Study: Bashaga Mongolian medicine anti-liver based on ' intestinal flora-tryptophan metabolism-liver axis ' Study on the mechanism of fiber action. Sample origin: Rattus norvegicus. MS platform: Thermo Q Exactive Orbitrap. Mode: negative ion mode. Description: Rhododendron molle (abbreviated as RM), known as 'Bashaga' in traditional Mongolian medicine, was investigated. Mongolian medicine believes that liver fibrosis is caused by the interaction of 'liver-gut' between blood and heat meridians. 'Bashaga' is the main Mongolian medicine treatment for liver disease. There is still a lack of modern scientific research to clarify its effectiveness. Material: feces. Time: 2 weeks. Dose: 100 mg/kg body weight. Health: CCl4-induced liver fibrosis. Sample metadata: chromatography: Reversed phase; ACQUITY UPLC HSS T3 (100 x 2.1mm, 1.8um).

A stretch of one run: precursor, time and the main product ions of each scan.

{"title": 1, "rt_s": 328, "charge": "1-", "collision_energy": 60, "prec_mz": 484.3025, "peaks": {"53.199": 4, "61.987": 100, "87.195": 5, "92.341": 18, "111.796": 4, "162.137": 5, "168.377": 5, "289.729": 4, "325.562": 6}}

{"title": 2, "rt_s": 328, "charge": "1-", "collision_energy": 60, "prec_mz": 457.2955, "peaks": {"61.987": 100, "125.854": 46, "128.910": 45, "165.899": 42, "236.810": 45, "301.139": 42, "406.939": 41}}

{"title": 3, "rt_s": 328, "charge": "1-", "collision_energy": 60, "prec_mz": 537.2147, "peaks": {"61.987": 22, "79.956": 59, "96.959": 100, "480.222": 13}}

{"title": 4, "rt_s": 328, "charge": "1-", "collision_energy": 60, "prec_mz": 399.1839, "peaks": {"79.956": 100, "95.951": 8, "96.959": 7, "103.870": 4, "105.130": 4, "277.349": 5, "338.720": 4, "399.183": 7}}

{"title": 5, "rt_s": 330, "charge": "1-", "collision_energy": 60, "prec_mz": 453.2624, "peaks": {"52.954": 3, "61.987": 3, "78.957": 100, "79.956": 5, "80.964": 6, "109.121": 3, "128.110": 4, "255.710": 4}}

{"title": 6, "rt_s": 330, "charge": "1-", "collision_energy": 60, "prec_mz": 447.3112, "peaks": {"51.021": 82, "52.922": 89, "61.987": 100, "78.053": 86, "86.895": 86, "194.767": 90}}

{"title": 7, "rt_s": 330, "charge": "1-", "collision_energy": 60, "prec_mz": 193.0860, "peaks": {"61.987": 62, "101.924": 19, "177.055": 100, "193.087": 53}}

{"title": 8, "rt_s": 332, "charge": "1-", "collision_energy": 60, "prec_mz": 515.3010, "peaks": {"61.987": 23, "78.957": 51, "79.956": 20, "96.959": 100, "142.050": 10, "200.932": 13, "372.995": 13, "413.161": 12}}

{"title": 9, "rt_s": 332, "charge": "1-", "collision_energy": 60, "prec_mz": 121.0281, "peaks": {"60.219": 18, "61.987": 38, "65.516": 17, "92.341": 100, "102.624": 23, "121.028": 37}}

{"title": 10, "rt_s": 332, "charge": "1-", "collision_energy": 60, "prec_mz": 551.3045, "peaks": {"61.987": 14, "76.968": 3, "79.956": 52, "80.963": 4, "95.951": 21, "96.959": 100, "99.870": 3, "156.044": 4, "311.660": 3, "401.339": 3}}

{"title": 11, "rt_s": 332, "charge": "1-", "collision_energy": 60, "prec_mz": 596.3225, "peaks": {"61.987": 19, "80.015": 13, "106.912": 8, "131.036": 14, "132.044": 69, "147.032": 13, "160.039": 100, "162.055": 14, "172.072": 11, "187.891": 10, "440.436": 10, "546.028": 12}}

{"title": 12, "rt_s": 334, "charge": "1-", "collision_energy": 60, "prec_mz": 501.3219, "peaks": {"61.987": 100, "96.959": 16, "117.896": 10, "501.326": 15}}

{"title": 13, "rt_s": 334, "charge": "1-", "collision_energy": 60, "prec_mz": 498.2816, "peaks": {"61.987": 100, "89.072": 2, "94.086": 2, "137.024": 2, "178.232": 2, "215.838": 2}}

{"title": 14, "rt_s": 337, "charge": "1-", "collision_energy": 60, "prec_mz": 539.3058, "peaks": {"61.987": 17, "79.956": 23, "80.964": 4, "96.959": 100, "237.175": 3}}

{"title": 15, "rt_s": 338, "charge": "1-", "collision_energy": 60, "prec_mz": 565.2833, "peaks": {"53.917": 2, "61.987": 16, "79.956": 100, "80.964": 5, "83.049": 24, "95.951": 33, "96.959": 57, "163.006": 17, "287.963": 3, "313.352": 3, "406.293": 3, "460.979": 4, "528.135": 3, "535.235": 4}}

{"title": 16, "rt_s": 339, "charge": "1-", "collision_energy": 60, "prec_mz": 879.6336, "peaks": {"66.007": 11, "69.033": 13, "75.972": 13, "99.973": 14, "216.080": 12, "316.948": 16, "487.343": 100, "609.758": 17}}

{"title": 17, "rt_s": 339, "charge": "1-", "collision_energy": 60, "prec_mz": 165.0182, "peaks": {"56.061": 40, "61.987": 54, "68.895": 40, "121.028": 100}}

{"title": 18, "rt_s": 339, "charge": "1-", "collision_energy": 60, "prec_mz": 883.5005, "peaks": {"103.919": 92, "289.279": 65, "445.209": 100, "521.007": 77}}

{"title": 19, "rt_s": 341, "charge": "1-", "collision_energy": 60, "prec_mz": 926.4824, "peaks": {"69.976": 69, "93.906": 75, "161.828": 66, "167.061": 73, "179.901": 94, "412.191": 100}}

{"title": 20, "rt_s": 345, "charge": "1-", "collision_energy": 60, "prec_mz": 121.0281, "peaks": {"53.862": 38, "56.746": 36, "73.498": 40, "79.644": 38, "83.060": 49, "92.342": 82, "101.520": 46, "121.028": 100}}

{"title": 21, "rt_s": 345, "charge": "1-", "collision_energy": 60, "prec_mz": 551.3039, "peaks": {"61.987": 6, "69.037": 3, "79.956": 56, "80.964": 4, "85.003": 3, "95.951": 38, "96.959": 100, "126.904": 3, "172.033": 3, "521.252": 3}}

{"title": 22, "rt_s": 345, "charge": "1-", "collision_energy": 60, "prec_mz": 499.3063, "peaks": {"61.987": 100, "80.964": 13, "96.959": 16, "106.939": 8, "137.864": 10, "149.913": 10, "239.026": 9, "300.910": 11, "499.307": 11}}

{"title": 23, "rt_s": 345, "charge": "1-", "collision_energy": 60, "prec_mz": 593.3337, "peaks": {"95.036": 100, "96.055": 74, "196.958": 88, "254.082": 84, "396.285": 78, "463.924": 83}}

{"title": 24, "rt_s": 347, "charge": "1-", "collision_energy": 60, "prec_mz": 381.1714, "peaks": {"51.926": 3, "58.898": 3, "79.956": 100, "80.964": 26, "248.123": 4, "366.379": 4}}

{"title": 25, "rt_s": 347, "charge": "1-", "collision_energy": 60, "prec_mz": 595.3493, "peaks": {"59.012": 100, "94.065": 34, "96.081": 11, "106.065": 7, "120.080": 12, "124.075": 25, "132.045": 8, "134.096": 98, "134.133": 6, "151.062": 7, "160.039": 23, "234.232": 7, "311.717": 7, "375.147": 6, "451.827": 6, "537.523": 7}}

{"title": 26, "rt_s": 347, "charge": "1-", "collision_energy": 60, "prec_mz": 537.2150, "peaks": {"61.987": 13, "79.956": 30, "80.964": 3, "95.951": 13, "96.959": 100, "147.880": 3, "391.286": 5, "445.203": 4}}

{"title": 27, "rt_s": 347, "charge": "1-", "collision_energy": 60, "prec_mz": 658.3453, "peaks": {"61.987": 100, "201.858": 1, "438.948": 1, "633.170": 1}}

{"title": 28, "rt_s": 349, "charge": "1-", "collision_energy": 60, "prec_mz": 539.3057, "peaks": {"51.053": 4, "61.987": 16, "79.956": 28, "80.964": 5, "93.925": 4, "93.931": 5, "95.951": 8, "96.959": 100, "109.048": 4, "115.988": 4, "233.892": 4, "320.126": 4, "494.999": 5}}

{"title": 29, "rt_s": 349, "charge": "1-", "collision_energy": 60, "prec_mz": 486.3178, "peaks": {"61.987": 100, "92.341": 2, "92.346": 1}}

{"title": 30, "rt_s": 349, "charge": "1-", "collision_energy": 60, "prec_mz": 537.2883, "peaks": {"61.987": 3, "79.956": 29, "80.964": 3, "84.067": 1, "90.991": 1, "95.951": 11, "96.959": 100, "194.120": 1, "391.285": 2, "408.820": 2, "500.582": 2, "537.287": 5}}

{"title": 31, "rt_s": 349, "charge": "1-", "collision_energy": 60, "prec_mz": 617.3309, "peaks": {"61.987": 100, "106.065": 49, "115.852": 40, "120.081": 84, "134.097": 87, "218.789": 49, "323.284": 56, "520.354": 55}}

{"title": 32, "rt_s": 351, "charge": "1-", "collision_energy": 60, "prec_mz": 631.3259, "peaks": {"59.012": 70, "61.987": 100, "126.031": 58, "397.111": 54}}

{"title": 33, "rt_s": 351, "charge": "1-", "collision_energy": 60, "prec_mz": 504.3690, "peaks": {"61.987": 26, "79.956": 14, "108.861": 16, "122.148": 16, "130.086": 100, "334.058": 17, "504.371": 18}}

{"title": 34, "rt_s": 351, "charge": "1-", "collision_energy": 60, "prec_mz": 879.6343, "peaks": {"92.011": 76, "223.835": 83, "487.341": 100, "563.211": 95, "839.042": 89}}

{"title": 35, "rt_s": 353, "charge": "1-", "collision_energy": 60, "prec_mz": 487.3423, "peaks": {"61.987": 100, "67.079": 4, "77.901": 4, "196.978": 4, "406.114": 4, "447.345": 4, "487.341": 17}}

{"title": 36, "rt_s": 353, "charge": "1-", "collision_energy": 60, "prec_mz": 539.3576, "peaks": {"58.061": 4, "61.987": 10, "72.007": 7, "74.033": 6, "79.956": 26, "81.952": 6, "96.959": 100, "98.954": 23, "188.204": 6, "532.175": 7}}

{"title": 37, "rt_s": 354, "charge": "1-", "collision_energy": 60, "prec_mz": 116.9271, "peaks": {"89.091": 3, "99.924": 100, "100.925": 5, "116.927": 13}}

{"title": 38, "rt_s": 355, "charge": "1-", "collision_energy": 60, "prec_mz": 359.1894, "peaks": {"79.956": 100, "92.344": 1}}

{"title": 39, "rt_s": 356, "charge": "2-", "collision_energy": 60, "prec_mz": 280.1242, "peaks": {"77.929": 3, "79.956": 28, "92.342": 6, "95.951": 5, "96.959": 100, "107.290": 3, "126.904": 5, "135.638": 3, "147.571": 3, "256.138": 3, "381.700": 3, "435.576": 3, "475.400": 3, "555.282": 3}}

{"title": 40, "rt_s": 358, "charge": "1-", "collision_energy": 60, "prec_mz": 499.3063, "peaks": {"83.049": 29, "119.146": 24, "121.065": 32, "192.061": 26, "499.304": 100}}

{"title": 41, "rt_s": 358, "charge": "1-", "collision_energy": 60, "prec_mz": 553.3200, "peaks": {"61.987": 14, "79.956": 28, "80.964": 5, "95.951": 3, "96.959": 100, "121.955": 3, "410.906": 4, "523.269": 3}}

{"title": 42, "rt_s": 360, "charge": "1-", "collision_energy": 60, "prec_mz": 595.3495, "peaks": {"59.012": 88, "94.065": 20, "108.031": 18, "124.075": 32, "134.096": 100, "268.848": 25, "278.240": 23, "400.951": 23, "521.124": 26}}

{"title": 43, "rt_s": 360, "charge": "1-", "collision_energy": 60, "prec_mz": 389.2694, "peaks": {"79.956": 26, "82.108": 22, "154.993": 19, "320.932": 20, "389.268": 100}}

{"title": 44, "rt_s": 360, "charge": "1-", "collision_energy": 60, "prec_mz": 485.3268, "peaks": {"61.987": 100, "83.049": 18, "456.186": 15, "485.324": 54}}

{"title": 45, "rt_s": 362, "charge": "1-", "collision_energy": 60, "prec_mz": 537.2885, "peaks": {"61.987": 34, "65.093": 8, "69.917": 10, "79.956": 37, "91.121": 8, "95.951": 9, "96.959": 100, "254.790": 9, "391.984": 9, "400.867": 9}}

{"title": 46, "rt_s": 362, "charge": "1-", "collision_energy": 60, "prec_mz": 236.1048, "peaks": {"53.052": 16, "128.008": 21, "148.052": 100, "164.015": 19, "177.090": 36}}

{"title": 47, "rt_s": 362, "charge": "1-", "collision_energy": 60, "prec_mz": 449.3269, "peaks": {"57.033": 100, "105.023": 58, "114.051": 61, "169.906": 50}}

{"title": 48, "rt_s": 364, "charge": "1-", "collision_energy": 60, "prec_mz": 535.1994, "peaks": {"61.987": 100, "76.032": 22, "79.956": 19, "96.959": 27, "131.825": 23, "399.256": 25, "461.557": 29, "521.144": 28}}

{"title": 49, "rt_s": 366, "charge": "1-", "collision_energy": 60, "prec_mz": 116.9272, "peaks": {"54.032": 2, "99.924": 100, "100.924": 9, "116.927": 13}}

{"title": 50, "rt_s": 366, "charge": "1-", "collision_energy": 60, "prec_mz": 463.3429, "peaks": {"72.013": 18, "72.657": 16, "92.345": 100, "97.182": 17, "183.526": 17, "439.984": 22}}

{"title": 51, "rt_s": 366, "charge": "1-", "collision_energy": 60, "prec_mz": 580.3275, "peaks": {"81.887": 4, "89.079": 4, "116.049": 100, "116.915": 4, "116.924": 4, "131.036": 7, "144.044": 47, "146.060": 10, "162.055": 4, "164.145": 4}}

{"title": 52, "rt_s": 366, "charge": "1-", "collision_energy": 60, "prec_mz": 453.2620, "peaks": {"78.958": 100, "85.108": 4, "98.070": 4, "285.849": 4, "380.005": 5, "436.770": 5}}

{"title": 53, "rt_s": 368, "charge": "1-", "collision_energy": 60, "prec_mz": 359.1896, "peaks": {"56.080": 2, "79.956": 100, "86.057": 3, "156.123": 3, "278.767": 3, "350.769": 3}}

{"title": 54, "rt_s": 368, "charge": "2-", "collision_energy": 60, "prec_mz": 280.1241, "peaks": {"51.339": 2, "58.858": 3, "71.330": 3, "79.956": 19, "86.370": 3, "92.339": 3, "92.344": 10, "96.959": 100, "122.131": 3, "126.904": 6, "238.658": 3, "521.106": 4}}

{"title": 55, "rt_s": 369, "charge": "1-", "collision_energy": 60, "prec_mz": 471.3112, "peaks": {"62.964": 43, "64.956": 44, "96.124": 39, "96.959": 100, "143.114": 57, "349.189": 52, "357.883": 51, "390.909": 48}}

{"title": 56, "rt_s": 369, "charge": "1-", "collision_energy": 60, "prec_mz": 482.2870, "peaks": {"57.364": 1, "57.486": 1, "61.343": 1, "61.987": 100, "86.366": 2, "88.773": 2, "90.824": 1, "92.342": 8, "96.959": 2, "97.679": 2, "99.320": 1, "108.110": 1}}

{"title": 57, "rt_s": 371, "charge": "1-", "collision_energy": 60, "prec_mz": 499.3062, "peaks": {"57.766": 44, "61.987": 100, "84.664": 44, "92.343": 88, "129.627": 49, "164.628": 53, "168.551": 51, "192.883": 49, "340.429": 46, "424.316": 51}}

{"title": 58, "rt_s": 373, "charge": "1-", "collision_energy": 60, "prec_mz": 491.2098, "peaks": {"61.987": 100, "194.138": 66, "325.761": 55, "389.201": 62, "399.325": 54}}

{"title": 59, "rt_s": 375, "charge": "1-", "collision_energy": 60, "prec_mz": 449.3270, "peaks": {"62.574": 16, "92.338": 31, "92.344": 100, "130.138": 18, "392.073": 23, "447.334": 21}}

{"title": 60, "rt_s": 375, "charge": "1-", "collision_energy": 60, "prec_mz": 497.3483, "peaks": {"59.048": 14, "61.987": 26, "72.922": 15, "79.956": 83, "80.963": 20, "96.959": 100, "109.117": 17, "265.192": 19}}

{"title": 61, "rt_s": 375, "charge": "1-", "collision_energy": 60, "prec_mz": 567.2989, "peaks": {"61.987": 22, "79.956": 31, "95.951": 33, "96.959": 100, "125.998": 15, "276.104": 14, "495.585": 16}}

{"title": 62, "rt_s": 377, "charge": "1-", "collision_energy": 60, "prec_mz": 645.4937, "peaks": {"50.412": 25, "53.440": 26, "61.987": 24, "65.128": 25, "70.221": 26, "92.340": 100, "92.346": 53, "112.562": 29, "245.266": 26, "538.318": 27}}

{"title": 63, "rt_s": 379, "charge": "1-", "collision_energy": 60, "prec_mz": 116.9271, "peaks": {"54.313": 1, "59.838": 1, "67.154": 1, "69.838": 1, "75.549": 1, "92.341": 3, "92.346": 2, "99.924": 100, "100.925": 12, "108.754": 1, "116.927": 11}}

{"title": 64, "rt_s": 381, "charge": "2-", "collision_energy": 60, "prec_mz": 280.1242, "peaks": {"58.402": 3, "79.956": 21, "87.278": 3, "90.589": 3, "92.339": 6, "92.345": 7, "95.151": 3, "95.951": 5, "96.959": 100, "126.903": 4, "132.788": 3, "143.961": 3, "224.357": 3, "396.569": 3, "482.679": 4}}

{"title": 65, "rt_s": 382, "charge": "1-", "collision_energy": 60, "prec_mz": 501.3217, "peaks": {"51.339": 14, "51.643": 14, "54.247": 14, "61.987": 16, "76.840": 15, "77.822": 18, "80.371": 16, "81.640": 19, "89.642": 15, "92.343": 100, "114.457": 16, "136.268": 17, "184.828": 16}}

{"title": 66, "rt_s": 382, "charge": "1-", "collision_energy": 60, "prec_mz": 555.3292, "peaks": {"61.987": 100, "96.959": 67, "143.980": 37, "439.229": 48, "481.112": 45, "481.547": 48, "536.471": 54}}

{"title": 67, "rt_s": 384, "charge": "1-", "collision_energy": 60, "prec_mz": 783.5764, "peaks": {"64.890": 61, "66.975": 57, "253.119": 72, "436.844": 72, "521.075": 100}}

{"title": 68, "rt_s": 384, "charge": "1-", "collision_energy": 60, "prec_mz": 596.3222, "peaks": {"90.045": 15, "132.044": 32, "147.032": 20, "160.039": 100, "162.056": 21, "521.057": 20}}

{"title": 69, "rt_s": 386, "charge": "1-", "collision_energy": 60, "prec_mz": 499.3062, "peaks": {"55.997": 54, "79.935": 67, "79.956": 76, "96.958": 100, "278.071": 86, "391.837": 77, "439.107": 74}}

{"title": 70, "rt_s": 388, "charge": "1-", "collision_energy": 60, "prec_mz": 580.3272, "peaks": {"116.049": 100, "131.036": 7, "144.044": 51, "146.060": 9, "150.101": 5}}

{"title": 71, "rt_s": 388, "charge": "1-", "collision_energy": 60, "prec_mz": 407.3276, "peaks": {"51.354": 35, "53.386": 36, "59.668": 37, "60.678": 39, "62.369": 39, "65.788": 37, "92.342": 100, "145.097": 43, "372.289": 46}}

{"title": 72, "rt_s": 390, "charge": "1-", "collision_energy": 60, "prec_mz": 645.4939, "peaks": {"50.936": 53, "61.987": 97, "77.986": 61, "109.865": 56, "109.925": 70, "442.796": 60, "645.498": 100}}

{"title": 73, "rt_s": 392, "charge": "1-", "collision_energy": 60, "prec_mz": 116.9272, "peaks": {"77.361": 1, "99.924": 100, "100.587": 1, "100.925": 11, "104.566": 1, "116.927": 13}}

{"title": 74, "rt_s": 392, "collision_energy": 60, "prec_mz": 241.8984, "peaks": {"61.987": 18, "103.919": 100, "104.919": 1}}
